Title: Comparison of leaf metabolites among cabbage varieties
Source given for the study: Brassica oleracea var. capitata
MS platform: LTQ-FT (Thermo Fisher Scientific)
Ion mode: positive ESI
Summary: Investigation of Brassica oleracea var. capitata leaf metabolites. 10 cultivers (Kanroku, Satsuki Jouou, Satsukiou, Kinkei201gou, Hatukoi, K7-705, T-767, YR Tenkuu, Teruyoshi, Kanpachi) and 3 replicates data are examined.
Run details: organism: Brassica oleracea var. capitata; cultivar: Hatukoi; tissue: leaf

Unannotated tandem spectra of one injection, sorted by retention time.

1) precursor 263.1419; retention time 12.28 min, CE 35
132.140;1.00
244.930;0.02

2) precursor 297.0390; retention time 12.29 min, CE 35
125.040;0.04
166.152;0.07
177.135;0.03
197.078;0.04
223.236;0.03
251.179;0.14
252.144;0.06
253.125;0.02
255.155;0.03
261.310;0.03
265.126;0.04
267.156;0.02
269.339;0.05
273.244;0.02
278.900;1.00
280.071;0.25
280.973;0.08

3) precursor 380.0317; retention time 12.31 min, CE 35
311.948;1.00

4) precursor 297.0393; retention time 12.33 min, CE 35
136.165;0.31
226.914;0.07
239.095;0.03
240.821;0.03
243.272;0.04
251.201;0.17
255.132;0.02
256.198;0.05
261.040;0.06
265.049;0.09
267.311;0.05
269.084;0.04
272.872;0.03
279.021;1.00
280.342;0.09

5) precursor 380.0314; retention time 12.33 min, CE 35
311.930;1.00

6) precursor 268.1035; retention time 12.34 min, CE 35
136.101;1.00

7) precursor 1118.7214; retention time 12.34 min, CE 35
667.322;1.00

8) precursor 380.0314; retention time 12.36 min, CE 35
311.329;0.10
311.970;1.00

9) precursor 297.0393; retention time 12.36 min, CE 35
101.093;0.04
147.109;0.03
197.110;0.04
199.171;0.04
239.870;0.05
240.822;0.05
243.174;0.05
250.992;0.17
252.208;0.08
253.276;0.03
254.862;0.04
255.836;0.04
264.292;0.04
269.258;0.09
274.255;0.04
276.909;0.09
279.111;1.00
280.149;0.09
281.131;0.20

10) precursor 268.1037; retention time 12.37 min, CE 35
136.076;1.00

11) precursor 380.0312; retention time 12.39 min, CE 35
251.182;0.02
311.907;1.00

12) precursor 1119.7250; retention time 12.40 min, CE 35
884.652;1.00
1091.974;0.23

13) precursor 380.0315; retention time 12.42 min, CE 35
311.928;1.00

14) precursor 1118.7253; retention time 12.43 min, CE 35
1060.609;1.00

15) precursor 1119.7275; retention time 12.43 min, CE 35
818.792;1.00
963.936;0.18
1069.658;0.84
1091.534;0.09

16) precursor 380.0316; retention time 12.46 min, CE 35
311.953;1.00

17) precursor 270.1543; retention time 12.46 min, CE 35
252.940;1.00

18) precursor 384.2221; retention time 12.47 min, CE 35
127.150;0.02
144.886;0.12
235.108;0.11
236.039;0.05
252.877;1.00
315.056;0.03
316.075;0.08
319.903;0.02
339.210;0.03
353.361;0.05
366.179;0.18
367.073;0.10

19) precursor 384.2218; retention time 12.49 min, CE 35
132.093;1.00
253.026;0.03

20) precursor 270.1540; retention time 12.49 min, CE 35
252.895;1.00

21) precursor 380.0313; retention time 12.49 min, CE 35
249.082;0.02
311.926;1.00

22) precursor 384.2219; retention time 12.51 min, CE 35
132.075;1.00
253.002;0.03

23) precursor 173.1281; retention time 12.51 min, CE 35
117.122;0.03
127.142;0.04
130.160;0.07
132.042;0.55
150.019;0.02
152.925;0.04
156.132;1.00

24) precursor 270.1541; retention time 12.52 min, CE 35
252.964;1.00

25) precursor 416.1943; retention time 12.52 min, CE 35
147.065;0.28
150.189;0.04
164.157;0.40
168.213;0.15
184.204;0.04
214.274;0.02
221.115;0.04
232.290;0.06
251.050;0.10
254.296;0.05
268.987;1.00
283.694;0.18
285.168;0.53
287.170;0.39
301.230;0.07
308.207;0.06
314.798;0.04
323.078;0.03
328.100;0.05
341.108;0.10
347.773;0.24
360.176;0.04
366.199;0.08
371.077;0.03
372.161;0.03
396.237;0.12
397.895;0.22
403.480;0.12

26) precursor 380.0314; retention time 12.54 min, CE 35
249.051;0.05
311.905;1.00

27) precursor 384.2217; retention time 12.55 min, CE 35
132.172;1.00
253.015;0.02

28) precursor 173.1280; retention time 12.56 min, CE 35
115.077;0.02
117.106;0.05
132.097;0.73
150.133;0.03
153.127;0.05
156.196;1.00
163.924;0.04

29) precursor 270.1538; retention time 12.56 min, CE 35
252.965;1.00

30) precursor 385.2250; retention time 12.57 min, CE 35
132.109;1.00
133.165;0.56
253.266;0.04
254.106;0.04
270.203;0.07
287.152;0.02

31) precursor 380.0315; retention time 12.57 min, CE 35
249.196;0.02
311.954;1.00

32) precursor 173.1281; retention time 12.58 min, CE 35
117.138;0.04
126.991;0.03
150.081;0.04
155.171;0.18
156.059;1.00

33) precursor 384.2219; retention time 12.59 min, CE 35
132.102;1.00
252.994;0.04

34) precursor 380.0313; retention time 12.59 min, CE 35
249.037;0.03
311.893;1.00

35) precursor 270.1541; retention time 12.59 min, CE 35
252.938;1.00

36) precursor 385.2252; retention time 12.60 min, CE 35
132.170;1.00
133.137;0.61
252.978;0.04
254.085;0.02
270.056;0.05

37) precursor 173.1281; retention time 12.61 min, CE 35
127.089;0.03
132.037;0.51
145.188;0.04
155.171;0.18
156.136;1.00

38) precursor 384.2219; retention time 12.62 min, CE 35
132.125;1.00
253.066;0.03

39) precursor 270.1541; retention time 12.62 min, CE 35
253.033;1.00

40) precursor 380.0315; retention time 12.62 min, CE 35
311.954;1.00

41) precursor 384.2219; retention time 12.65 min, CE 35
132.168;1.00
252.994;0.04

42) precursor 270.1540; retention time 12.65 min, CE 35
253.051;1.00

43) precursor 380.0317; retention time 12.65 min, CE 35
311.898;1.00

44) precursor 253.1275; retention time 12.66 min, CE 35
85.111;0.11
91.072;0.09
127.143;0.15
133.169;0.03
136.123;0.03
145.061;0.37
163.006;1.00
168.971;0.07
174.909;0.02
197.231;0.05
199.194;0.21
207.259;0.06
208.200;0.11
211.888;0.04
216.955;0.23
235.110;0.16
243.834;0.03
245.272;0.02

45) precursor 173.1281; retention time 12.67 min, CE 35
126.956;0.02
130.168;0.03
131.171;0.07
132.081;0.40
145.171;0.03
149.882;0.02
156.122;1.00
162.073;0.02

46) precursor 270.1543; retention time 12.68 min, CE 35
155.099;0.02
252.417;0.13
253.094;1.00

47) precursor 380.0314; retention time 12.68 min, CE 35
312.028;1.00

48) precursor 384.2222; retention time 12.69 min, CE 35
132.144;1.00
253.081;0.06
315.824;0.03
366.154;0.06

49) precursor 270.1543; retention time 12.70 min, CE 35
252.915;1.00

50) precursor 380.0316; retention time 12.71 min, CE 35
311.901;1.00

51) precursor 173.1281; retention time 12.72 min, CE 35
132.027;0.69
153.010;0.03
155.137;0.19
156.182;1.00
